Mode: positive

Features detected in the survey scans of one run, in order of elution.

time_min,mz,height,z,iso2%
4.88,773.927,4.6e1,-,-
4.88,1300.144,2.6e1,-,-
4.89,824.063,7.6e1,-,-
4.89,1541.277,5.1e1,-,-
4.89,774.891,3.6e1,-,-
4.89,826.081,3.3e1,-,-
4.89,1595.172,2.6e1,-,-
4.89,433.085,1.5e1,-,-
4.90,946.236,6.1e1,-,-
4.90,793.148,4.5e1,-,-
4.90,770.129,3.2e1,-,-
4.90,729.467,1.5e1,3,-
4.91,509.097,4.8e1,-,-
4.91,408.193,2.6e1,-,-
4.91,607.129,1.6e1,-,-
4.92,186.953,3.1e1,-,-
4.93,141.964,4.1e1,-,-
4.94,748.080,5.0e1,-,-
4.95,587.043,4.8e1,-,-
4.95,795.088,4.2e1,-,-
4.96,495.102,6.1e1,-,-
4.96,749.076,4.3e1,-,-
4.96,787.107,1.4e1,-,-
4.96,447.105,3.6e1,-,-
4.98,182.191,8.2e1,-,-
4.98,596.134,3.6e1,-,-
5.00,130.012,1.4e1,-,-
5.01,115.970,1.6e1,-,-
5.01,547.097,3.8e1,-,-
5.02,447.110,2.5e1,-,-
5.03,186.955,2.8e1,-,-
5.03,819.994,1.7e1,-,-
5.04,209.149,1.9e1,-,-
5.05,177.055,4.4e1,-,-
5.05,111.024,3.6e1,-,-
5.05,158.002,2.8e1,-,-
5.06,611.141,6.9e1,-,-
5.06,128.955,5.0e1,-,-
5.06,659.253,3.6e1,-,-
5.07,113.968,5.6e1,-,-
5.07,907.180,2.3e1,-,-
5.07,689.164,7.2e1,-,-
5.07,112.963,1.9e1,-,-
5.07,112.019,1.8e1,-,-
5.08,186.960,2.8e1,-,-
5.09,207.061,5.5e1,-,-
5.11,407.174,4.8e1,-,-
5.11,443.205,4.8e1,-,-
5.11,589.073,3.5e1,-,-
5.11,903.249,2.6e1,-,-
5.12,145.053,6.9e1,-,-
5.12,103.043,2.9e1,-,-
5.12,130.015,1.6e1,-,-
5.12,449.158,3.1e1,-,-
5.13,533.149,3.8e1,-,-
5.13,531.219,1.4e1,-,-
5.14,133.106,2.0e1,-,-
5.15,191.143,2.6e1,-,-
5.17,588.282,5.9e1,-,-
5.17,112.022,1.8e1,-,-
5.18,639.143,7.1e1,-,-
5.18,171.993,1.5e1,-,-
5.18,110.023,1.4e1,-,-
5.18,596.114,1.3e1,-,-
5.18,589.294,1.8e1,-,-
5.19,578.100,4.8e1,-,-
5.19,721.296,1.3e1,-,-
5.20,325.126,7.3e1,-,-
5.20,451.121,7.0e1,-,-
5.20,699.231,6.3e1,-,-
5.20,323.119,5.9e1,-,-
5.20,937.182,5.4e1,1,-
5.20,175.078,2.3e1,-,-
5.20,785.220,1.8e1,-,-
5.21,660.164,4.3e1,-,-
5.21,516.222,2.9e1,-,-
5.21,542.210,2.9e1,-,-
5.22,357.116,5.4e1,-,-
5.22,186.956,3.7e1,-,-
5.22,182.965,1.7e1,-,-
5.22,169.980,1.4e1,-,-
5.23,463.091,6.1e1,-,-
5.23,353.073,2.7e1,-,-
5.24,509.098,5.5e1,-,-
5.24,401.130,2.4e1,-,-
5.25,875.158,7.7e1,1,-
5.25,111.988,1.8e1,-,-
5.27,149.037,6.0e1,-,-
5.27,565.126,2.0e1,-,-
5.27,639.149,1.4e1,-,-
5.28,141.964,4.1e1,-,-
5.29,158.007,3.9e1,-,-
5.29,332.068,1.9e1,-,-
5.29,492.099,6.7e1,-,-
5.29,588.036,6.0e1,-,-
5.29,401.149,2.2e1,-,-
5.30,1038.088,6.6e1,1,-
5.30,592.018,5.1e1,-,-
5.30,633.029,2.6e1,-,-
5.31,130.012,1.9e1,-,-
5.32,527.121,5.6e1,-,-
5.33,214.175,7.1e1,-,-
5.33,772.171,2.1e1,-,-
5.34,948.745,1.5e1,-,-
5.34,133.105,6.8e1,-,-
5.34,416.239,3.6e1,-,-
5.34,371.187,1.8e1,-,-
5.35,948.077,1.4e1,-,-
5.36,115.968,1.9e1,-,-
5.38,223.126,1.7e1,-,-
5.39,102.021,1.4e1,-,-
5.40,185.116,2.5e1,-,-
5.40,486.229,4.8e1,-,-
5.40,111.023,4.2e1,-,-
5.40,110.022,1.6e1,-,-
5.41,347.063,3.7e1,-,-
5.41,111.984,1.3e1,-,-
5.44,186.957,3.3e1,-,-
5.45,169.977,1.7e1,-,-
5.45,128.956,5.0e1,-,-
5.45,102.016,1.4e1,-,-
5.46,659.157,7.3e1,-,-
5.47,112.020,2.6e1,-,-
5.47,509.115,2.3e1,-,-
5.49,113.970,6.3e1,-,-
5.49,392.241,2.3e1,-,-
5.51,331.069,6.8e1,-,-
5.51,821.218,1.8e1,-,-
5.51,781.174,1.4e1,-,-
5.53,1133.706,8.0e1,2,-
5.53,1437.305,6.6e1,-,-
5.53,718.148,6.6e1,-,-
5.53,1131.701,6.1e1,2,-
5.53,782.231,5.7e1,-,-
5.53,671.150,5.2e1,-,-
5.53,763.621,4.9e1,-,-
5.53,701.151,4.9e1,-,-
5.53,838.089,3.2e1,-,-
5.53,272.095,2.3e1,-,-
5.53,726.138,2.0e1,-,-
5.54,790.081,8.1e1,-,-
5.54,792.089,3.0e1,-,-
5.54,653.108,2.2e1,-,-
5.54,519.003,2.1e1,-,-
5.54,803.157,1.8e1,-,-
5.54,182.971,1.7e1,-,-
5.54,714.140,1.5e1,-,-
5.55,768.205,5.7e1,-,-
5.55,772.155,2.0e1,-,-
5.56,801.170,3.9e1,-,-
5.58,725.141,6.5e1,-,-
5.58,538.188,2.4e1,-,-
5.59,158.004,3.3e1,-,-
5.60,115.971,1.6e1,-,-
5.66,325.115,6.1e1,-,-
5.66,141.960,3.3e1,-,-
5.67,771.187,6.4e1,-,-
5.67,551.105,6.4e1,-,-
5.67,130.971,5.9e1,-,-
5.67,766.235,3.0e1,-,-
5.67,130.011,1.4e1,-,-
5.69,569.200,3.7e1,-,-
5.69,127.046,2.9e1,-,-
5.70,145.048,1.7e1,-,-
5.71,621.056,1.4e1,-,-
5.73,1210.059,5.2e1,1,-
5.73,676.024,3.2e1,-,-
5.73,331.064,3.5e1,-,-
5.73,594.076,2.6e1,-,-
5.73,111.989,1.8e1,-,-
5.74,128.954,4.3e1,-,-
5.76,169.979,1.5e1,-,-
5.77,158.001,3.3e1,-,-
5.78,411.022,5.3e1,-,-
5.82,1126.331,3.6e1,-,-
5.82,186.954,3.1e1,-,-
5.82,578.085,2.3e1,-,-
5.82,979.894,1.4e1,-,-
5.83,697.129,7.5e1,-,-
5.83,806.154,7.3e1,-,-
5.84,806.164,6.8e1,-,-
5.84,128.955,5.3e1,-,-
5.84,1056.460,1.9e1,-,-
5.84,980.364,1.4e1,-,-
5.84,115.969,1.8e1,-,-
5.86,113.969,6.6e1,-,-
5.86,557.134,3.5e1,-,-
5.87,1478.354,8.1e1,-,-
5.87,141.960,4.2e1,-,-
5.87,762.180,2.7e1,-,-
5.89,599.106,4.5e1,-,-
5.89,828.050,5.3e1,-,-
5.89,829.066,4.3e1,-,-
5.89,477.200,4.1e1,-,-
5.89,233.978,3.5e1,-,-
5.89,508.123,3.3e1,-,-
5.90,121.033,4.7e1,-,-
5.90,807.131,3.7e1,-,-
5.91,139.042,6.1e1,-,-
5.91,237.952,6.1e1,-,-
